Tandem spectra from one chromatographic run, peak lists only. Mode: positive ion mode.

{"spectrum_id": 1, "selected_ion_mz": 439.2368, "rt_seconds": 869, "data": [[105.073, 14], [107.087, 12], [119.083, 13], [133.102, 35], [145.101, 15], [173.132, 15], [187.151, 14], [189.092, 11], [215.139, 12], [229.124, 11], [233.153, 100], [234.155, 16], [363.222, 12], [375.233, 13]]}

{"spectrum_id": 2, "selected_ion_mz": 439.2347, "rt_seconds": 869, "data": [[95.085, 9], [107.085, 11], [111.042, 15], [121.100, 10], [133.104, 16], [161.095, 14], [171.117, 14], [183.115, 13], [189.093, 12], [201.129, 10], [229.116, 12], [233.153, 100], [234.162, 12], [375.229, 9]]}

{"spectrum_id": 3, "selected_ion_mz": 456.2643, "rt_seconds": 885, "data": [[105.071, 6], [133.098, 9], [161.096, 9], [173.132, 9], [189.086, 12], [207.112, 7], [209.077, 8], [215.149, 12], [233.152, 100], [234.153, 9], [409.216, 6], [421.229, 9], [439.235, 7], [441.237, 10]]}

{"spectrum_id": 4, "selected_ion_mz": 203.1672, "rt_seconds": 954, "data": [[67.055, 18], [79.055, 23], [81.070, 29], [91.053, 48], [93.069, 36], [95.087, 29], [105.070, 100], [107.083, 25], [119.086, 48], [120.089, 13], [121.102, 20], [133.104, 30], [147.117, 57], [161.132, 17]]}

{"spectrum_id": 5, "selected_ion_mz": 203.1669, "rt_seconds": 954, "data": [[67.055, 18], [79.053, 28], [81.070, 18], [91.054, 50], [93.069, 19], [95.087, 35], [105.070, 100], [106.075, 14], [107.085, 19], [109.102, 21], [119.086, 36], [133.101, 38], [147.116, 59], [161.131, 25]]}

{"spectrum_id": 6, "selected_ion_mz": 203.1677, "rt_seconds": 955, "data": [[67.054, 18], [79.054, 17], [81.069, 23], [91.055, 55], [93.071, 26], [95.086, 33], [105.070, 100], [107.088, 18], [109.102, 17], [117.068, 12], [119.085, 50], [121.100, 12], [133.102, 39], [147.119, 45]]}

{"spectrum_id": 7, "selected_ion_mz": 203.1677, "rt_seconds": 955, "data": [[67.055, 22], [69.070, 11], [79.054, 24], [81.069, 26], [91.055, 47], [93.070, 22], [95.086, 35], [105.070, 100], [107.088, 13], [109.104, 11], [119.085, 49], [133.103, 28], [147.117, 49], [161.133, 17]]}

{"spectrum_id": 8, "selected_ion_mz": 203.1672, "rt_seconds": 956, "data": [[67.054, 13], [79.054, 16], [81.070, 23], [91.054, 43], [93.071, 18], [95.085, 25], [105.070, 100], [107.085, 13], [109.102, 18], [119.086, 49], [121.102, 12], [133.101, 33], [147.118, 53], [161.134, 13]]}

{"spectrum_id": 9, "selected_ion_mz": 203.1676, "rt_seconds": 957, "data": [[67.054, 19], [69.069, 11], [79.054, 16], [81.071, 26], [91.055, 48], [93.070, 21], [95.086, 31], [105.070, 100], [107.085, 18], [109.101, 19], [119.086, 54], [133.102, 39], [147.117, 55], [161.136, 13]]}

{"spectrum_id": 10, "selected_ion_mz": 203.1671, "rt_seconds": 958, "data": [[67.054, 14], [79.055, 18], [81.070, 23], [91.054, 41], [93.070, 17], [95.086, 23], [105.070, 100], [107.085, 16], [109.103, 16], [119.086, 51], [121.102, 13], [133.101, 36], [147.117, 60], [161.132, 11]]}

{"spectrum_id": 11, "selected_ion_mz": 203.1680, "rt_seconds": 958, "data": [[67.054, 21], [79.054, 12], [81.070, 25], [91.055, 42], [93.070, 22], [95.086, 22], [105.070, 100], [106.074, 14], [107.085, 19], [109.101, 20], [119.085, 56], [133.102, 39], [147.117, 64], [161.133, 16]]}

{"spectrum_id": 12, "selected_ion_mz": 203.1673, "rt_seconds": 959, "data": [[67.055, 21], [79.054, 19], [81.070, 28], [91.054, 43], [93.071, 18], [95.085, 30], [105.070, 100], [107.087, 20], [109.102, 17], [119.086, 49], [121.101, 13], [133.101, 45], [147.118, 61], [161.133, 18]]}

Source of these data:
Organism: Eremophila bignoniiflora
Mass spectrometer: micrOTOF-Q II
Material: leaf extract
Phylogenetic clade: ag
Setting: widespread
Data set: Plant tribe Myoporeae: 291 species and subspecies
